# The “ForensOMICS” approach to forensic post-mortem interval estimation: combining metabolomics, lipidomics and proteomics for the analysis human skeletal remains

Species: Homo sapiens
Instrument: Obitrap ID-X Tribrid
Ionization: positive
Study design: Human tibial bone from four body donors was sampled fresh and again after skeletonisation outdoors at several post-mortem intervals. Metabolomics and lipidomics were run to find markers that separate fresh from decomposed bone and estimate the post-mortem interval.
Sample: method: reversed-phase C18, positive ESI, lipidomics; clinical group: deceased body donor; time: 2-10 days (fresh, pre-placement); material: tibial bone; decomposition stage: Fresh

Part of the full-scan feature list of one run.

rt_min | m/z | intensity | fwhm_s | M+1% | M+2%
12.52 | 820.013 | 9.8e5 | 12 | - | -
12.52 | 994.751 | 9.6e5 | 2 | - | -
12.52 | 845.089 | 9.3e5 | 3 | - | -
12.52 | 946.655 | 8.6e5 | 3 | - | -
12.52 | 921.731 | 8.3e5 | 4 | 91 | -
12.52 | 950.726 | 6.5e5 | 7 | - | -
12.52 | 951.816 | 6.2e5 | 5 | - | -
12.52 | 732.462 | 6.2e5 | 7 | - | -
12.52 | 903.129 | 5.6e5 | 9 | - | -
12.52 | 954.150 | 5.6e5 | 8 | - | -
12.52 | 941.830 | 5.5e5 | 2 | - | -
12.53 | 627.437 | 7.8e5 | 16 | - | -
12.53 | 864.039 | 6.0e5 | 13 | - | -
12.53 | 956.859 | 5.9e5 | 12 | - | -
12.54 | 872.768 | 7.7e5 | 3 | - | -
12.56 | 583.745 | 6.9e5 | 20 | - | -
12.57 | 811.758 | 5.4e5 | 8 | - | -
12.58 | 680.806 | 6.8e5 | 9 | - | -
12.58 | 539.719 | 5.9e5 | 18 | - | -
12.59 | 563.069 | 2.3e6 | 20 | - | -
12.59 | 548.728 | 2.1e6 | 20 | - | -
12.59 | 636.781 | 1.2e6 | 19 | - | -
12.59 | 651.456 | 1.0e6 | 22 | - | -
12.59 | 567.028 | 8.2e5 | 26 | - | -
12.59 | 627.771 | 5.4e5 | 12 | - | -
12.60 | 644.409 | 5.7e5 | 4 | - | -
12.61 | 931.772 | 9.8e5 | 9 | 69 | -
12.62 | 535.902 | 2.1e6 | 23 | - | -
12.62 | 513.889 | 1.7e6 | 21 | - | -
12.62 | 558.417 | 1.2e6 | 21 | - | -
12.62 | 539.385 | 1.0e6 | 8 | - | -
12.63 | 613.096 | 6.0e5 | 12 | - | -
12.63 | 461.365 | 5.5e5 | 18 | - | -
12.64 | 954.846 | 2.0e6 | 10 | 52 | -
12.64 | 953.836 | 1.4e6 | 8 | - | -
12.64 | 839.782 | 5.8e5 | 9 | - | -
12.65 | 883.714 | 6.0e5 | 7 | - | -
12.65 | 980.864 | 5.3e5 | 8 | 62 | -
12.66 | 810.754 | 1.0e6 | 11 | - | -
12.66 | 841.725 | 1.9e6 | 6 | 54 | -
12.66 | 952.832 | 1.9e6 | 7 | - | -
12.67 | 914.817 | 2.6e6 | 7 | 68 | -
12.69 | 593.089 | 1.1e6 | 17 | - | -
12.69 | 641.778 | 6.0e5 | 21 | - | -
12.69 | 666.467 | 5.8e5 | 13 | - | -
12.70 | 513.388 | 2.7e6 | 23 | - | -
12.70 | 491.375 | 1.9e6 | 22 | - | -
12.70 | 483.377 | 1.6e6 | 20 | - | -
12.70 | 568.401 | 1.3e6 | 20 | - | -
12.70 | 622.440 | 9.9e5 | 10 | - | -
12.70 | 637.115 | 8.2e5 | 14 | - | -
12.70 | 554.394 | 7.9e5 | 17 | - | -
12.70 | 493.651 | 7.5e5 | 11 | - | -
12.73 | 549.063 | 1.2e6 | 21 | - | -
12.73 | 564.072 | 5.4e5 | 20 | - | -
12.74 | 524.375 | 1.2e6 | 16 | - | -
12.74 | 493.986 | 6.7e5 | 7 | 68 | -
12.74 | 504.702 | 6.5e5 | 18 | - | -
12.77 | 592.420 | 1.9e6 | 22 | - | -
12.77 | 534.053 | 1.9e6 | 19 | - | -
12.77 | 621.771 | 1.9e6 | 15 | - | -
12.77 | 505.892 | 1.8e6 | 23 | - | -
12.77 | 552.352 | 1.2e6 | 7 | - | -
12.77 | 569.069 | 6.6e5 | 11 | - | -
12.77 | 708.512 | 5.3e5 | 18 | - | -
12.78 | 583.076 | 1.2e6 | 21 | - | -
12.78 | 430.914 | 5.6e5 | 17 | - | -
12.79 | 931.772 | 7.9e5 | 4 | - | -
12.79 | 625.729 | 5.3e5 | 13 | - | -
12.80 | 577.744 | 2.4e6 | 21 | - | -
12.80 | 533.718 | 2.0e6 | 22 | - | -
12.80 | 955.850 | 7.8e5 | 4 | - | -
12.81 | 548.394 | 2.1e6 | 19 | - | -
12.81 | 598.420 | 6.3e5 | 24 | - | -
12.82 | 651.122 | 1.1e6 | 10 | - | -
12.82 | 567.362 | 8.1e5 | 23 | - | -
12.83 | 504.368 | 9.4e5 | 6 | - | -
12.84 | 924.749 | 5.6e5 | 3 | - | -
12.86 | 1140.818 | 2.6e6 | 4 | 49 | 28
12.86 | 944.862 | 1.7e6 | 10 | - | -
12.86 | 965.720 | 1.7e6 | 7 | - | -
12.86 | 932.138 | 9.8e5 | 6 | - | -
12.86 | 958.877 | 9.5e5 | 10 | 48 | -
12.86 | 989.678 | 9.1e5 | 10 | 105 | -
12.86 | 798.502 | 8.6e5 | 4 | - | -
12.86 | 823.074 | 8.5e5 | 9 | - | -
12.86 | 946.654 | 7.8e5 | 4 | - | -
12.86 | 954.152 | 6.3e5 | 9 | - | -
12.86 | 710.448 | 6.3e5 | 12 | - | -
12.86 | 898.733 | 6.0e5 | 5 | - | -
12.86 | 906.700 | 5.9e5 | 15 | - | -
12.86 | 1011.692 | 5.9e5 | 5 | 96 | -
12.86 | 889.113 | 5.7e5 | 4 | - | -
12.87 | 1096.792 | 2.4e6 | 6 | 54 | -
12.87 | 1037.775 | 2.2e6 | 5 | 36 | -
12.87 | 1052.766 | 2.1e6 | 4 | - | -
12.87 | 603.536 | 2.0e6 | 5 | 42 | -
12.87 | 923.638 | 1.9e6 | 7 | 63 | -
12.87 | 1184.845 | 1.8e6 | 5 | 67 | 29
12.87 | 1009.743 | 1.2e6 | 14 | - | -
